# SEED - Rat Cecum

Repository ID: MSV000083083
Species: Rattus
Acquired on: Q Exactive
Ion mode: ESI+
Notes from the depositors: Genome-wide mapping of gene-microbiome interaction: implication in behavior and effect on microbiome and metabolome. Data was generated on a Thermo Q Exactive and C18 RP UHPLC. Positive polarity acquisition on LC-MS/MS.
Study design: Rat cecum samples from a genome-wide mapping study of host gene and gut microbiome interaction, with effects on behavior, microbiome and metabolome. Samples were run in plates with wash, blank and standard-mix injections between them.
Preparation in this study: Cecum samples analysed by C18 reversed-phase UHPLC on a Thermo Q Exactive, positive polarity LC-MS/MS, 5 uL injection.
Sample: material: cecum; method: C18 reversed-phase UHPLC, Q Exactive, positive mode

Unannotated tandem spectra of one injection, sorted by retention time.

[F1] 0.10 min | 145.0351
78.997; 4 | 84.960; 13 | 97.008; 9 | 121.966; 12 | 122.019; 100

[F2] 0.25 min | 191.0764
62.982; 21 | 84.081; 1 | 85.084; 1 | 122.924; 8 | 128.070; 1 | 131.008; 1 | 147.003; 3 | 149.011; 1 | 173.030; 2 | 174.014; 22 | 174.998; 13 | 186.009; 1 | 191.076; 100

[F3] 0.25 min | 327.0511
112.896; 4 | 120.003; 7 | 122.924; 32 | 134.019; 4 | 135.977; 7 | 162.050; 3 | 180.004; 3 | 191.040; 11 | 191.077; 100 | 191.982; 4 | 192.015; 4 | 192.080; 3 | 199.990; 9 | 201.934; 7 | 208.013; 9 | 215.964; 3 | 229.981; 10 | 259.999; 10

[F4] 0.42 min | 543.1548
60.047; 4 | 84.897; 5 | 128.170; 6 | 159.028; 100 | 174.039; 25 | 223.894; 5 | 275.077; 12 | 290.087; 7 | 291.070; 10

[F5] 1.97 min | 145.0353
84.960; 8 | 97.008; 10 | 121.966; 11 | 122.019; 100

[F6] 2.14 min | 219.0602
105.097; 5 | 133.024; 10 | 219.060; 100

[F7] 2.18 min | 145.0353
84.960; 10 | 97.008; 10 | 121.966; 15 | 122.019; 100

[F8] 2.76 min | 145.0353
62.929; 3 | 84.960; 5 | 97.008; 9 | 103.956; 2 | 104.008; 3 | 121.966; 18 | 122.019; 100

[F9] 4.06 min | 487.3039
59.050; 9 | 61.992; 5 | 131.070; 12 | 273.962; 7 | 312.740; 8 | 473.199; 8 | 487.299; 100

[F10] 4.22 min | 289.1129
62.982; 18 | 87.977; 7 | 90.977; 14 | 105.003; 100 | 289.113; 3

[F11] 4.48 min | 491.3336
82.945; 28 | 135.979; 4 | 406.495; 5 | 491.334; 100

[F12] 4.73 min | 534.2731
117.879; 7 | 118.924; 6 | 178.164; 8 | 429.232; 13 | 447.241; 59 | 465.251; 100 | 466.255; 10

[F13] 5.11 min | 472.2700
80.948; 100 | 201.251; 3 | 383.776; 3 | 409.168; 4 | 413.234; 11 | 414.239; 4 | 431.247; 61 | 432.247; 5 | 449.256; 73 | 450.259; 11

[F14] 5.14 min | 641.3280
158.159; 2 | 212.066; 34 | 224.066; 100 | 224.088; 4 | 225.070; 3 | 315.168; 16 | 336.136; 3 | 337.148; 55 | 338.152; 5 | 349.151; 10 | 493.515; 3 | 563.256; 3

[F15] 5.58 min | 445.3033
119.085; 39 | 135.081; 10 | 272.135; 6 | 302.013; 7 | 445.303; 100

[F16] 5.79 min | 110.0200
67.054; 13 | 72.937; 8 | 77.999; 11 | 81.070; 4 | 87.004; 100 | 90.948; 4 | 96.009; 7

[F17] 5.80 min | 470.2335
69.046; 4 | 80.948; 100 | 123.864; 4 | 139.059; 5 | 175.892; 4 | 323.383; 5 | 357.036; 5 | 413.237; 19 | 431.249; 24 | 437.267; 5 | 449.256; 50

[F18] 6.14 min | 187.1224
88.021; 20 | 187.123; 100

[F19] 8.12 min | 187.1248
83.085; 7 | 88.022; 21 | 122.964; 24 | 187.123; 100

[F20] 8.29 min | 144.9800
62.929; 20 | 103.955; 13 | 121.966; 100 | 144.982; 4

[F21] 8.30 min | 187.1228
88.021; 24 | 122.964; 26 | 123.964; 5 | 179.133; 3 | 187.122; 100

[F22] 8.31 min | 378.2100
72.937; 4 | 335.166; 41 | 337.183; 100 | 338.185; 9 | 355.192; 58

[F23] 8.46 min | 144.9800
62.929; 19 | 103.955; 14 | 121.966; 100 | 144.982; 3

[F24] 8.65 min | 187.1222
65.931; 1 | 83.085; 2 | 88.021; 19 | 122.964; 9 | 132.039; 2 | 187.123; 100

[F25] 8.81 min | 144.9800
62.929; 21 | 103.955; 14 | 121.966; 100 | 144.982; 4

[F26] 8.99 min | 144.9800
62.929; 21 | 103.955; 14 | 121.966; 100 | 144.982; 4

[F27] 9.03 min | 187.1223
83.086; 3 | 88.022; 11 | 113.032; 2 | 122.964; 11 | 145.980; 2 | 187.123; 100

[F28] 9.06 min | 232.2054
104.008; 10 | 232.206; 100

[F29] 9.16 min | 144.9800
62.929; 19 | 103.955; 14 | 121.966; 100 | 144.982; 3

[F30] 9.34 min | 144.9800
62.929; 19 | 103.955; 13 | 121.966; 100 | 144.982; 4

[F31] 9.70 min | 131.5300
58.070; 5 | 88.004; 100 | 89.002; 26 | 97.010; 35 | 98.007; 5 | 115.964; 24 | 121.967; 9

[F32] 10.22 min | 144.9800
62.929; 21 | 103.955; 14 | 120.965; 2 | 121.966; 100

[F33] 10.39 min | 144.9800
62.929; 20 | 103.955; 12 | 121.966; 100 | 144.982; 4

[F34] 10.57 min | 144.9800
62.929; 19 | 103.956; 12 | 121.966; 100 | 144.982; 4

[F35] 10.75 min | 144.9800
62.929; 18 | 103.955; 13 | 121.966; 100 | 144.982; 4

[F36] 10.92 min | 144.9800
62.929; 21 | 103.955; 13 | 121.966; 100 | 144.982; 4

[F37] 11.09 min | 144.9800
62.929; 18 | 103.956; 12 | 121.966; 100 | 144.982; 4

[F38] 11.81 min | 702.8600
90.977; 64 | 158.964; 64 | 226.952; 100 | 294.938; 5 | 362.926; 11

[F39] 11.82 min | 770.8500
68.891; 3 | 90.977; 43 | 134.951; 3 | 158.964; 58 | 188.962; 3 | 226.951; 100 | 294.936; 4 | 330.217; 3 | 342.034; 4 | 362.927; 12 | 430.915; 4 | 531.051; 3 | 689.770; 3 | 750.870; 4 | 754.750; 4

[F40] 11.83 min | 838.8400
78.913; 6 | 90.976; 52 | 158.964; 62 | 201.097; 7 | 226.951; 100 | 344.804; 7 | 362.926; 11 | 413.859; 9 | 460.289; 8 | 482.325; 8
